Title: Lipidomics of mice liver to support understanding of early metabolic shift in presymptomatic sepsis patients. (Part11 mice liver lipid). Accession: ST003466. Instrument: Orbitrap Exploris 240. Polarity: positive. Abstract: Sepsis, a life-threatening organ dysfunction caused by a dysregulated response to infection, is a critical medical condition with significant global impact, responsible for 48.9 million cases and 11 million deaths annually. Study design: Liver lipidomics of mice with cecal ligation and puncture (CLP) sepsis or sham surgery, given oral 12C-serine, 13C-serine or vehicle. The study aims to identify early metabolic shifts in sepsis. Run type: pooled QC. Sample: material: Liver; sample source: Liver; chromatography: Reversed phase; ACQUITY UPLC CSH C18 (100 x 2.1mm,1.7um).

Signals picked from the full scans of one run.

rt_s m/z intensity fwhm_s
224 652.146 3.5e6 5
225 651.145 4.8e6 4
225 716.228 4.2e6 6
225 227.451 4.0e6 5
225 728.229 3.8e6 5
225 281.051 4.3e6 6
225 298.082 3.8e6 5
226 577.125 3.2e6 3
227 762.180 1.8e6 3
227 635.148 2.6e6 3
227 763.180 1.6e6 3
227 523.117 1.5e6 3
228 634.151 3.6e6 3
228 670.241 2.0e6 6
228 651.121 1.5e6 3
229 555.176 6.6e5 12
229 718.229 1.2e6 5
229 554.176 1.0e6 19
229 853.232 7.0e5 3
229 790.558 6.9e5 5
229 539.146 6.6e5 3
229 354.409 6.0e5 3
230 499.334 4.3e5 5
231 360.362 4.7e5 53
231 814.559 4.6e5 4
231 612.164 1.7e6 5
231 613.165 1.2e6 5
231 224.128 9.5e5 52
232 492.193 5.5e5 4
232 739.887 3.6e5 5
233 669.153 1.2e6 3
233 709.144 1.1e6 3
233 671.154 6.4e5 3
233 762.256 5.3e5 3
233 790.212 4.5e5 2
233 765.180 3.9e5 6
234 340.394 1.1e6 5
234 338.342 1.5e6 5
235 860.544 4.2e5 5
236 778.916 3.5e5 7
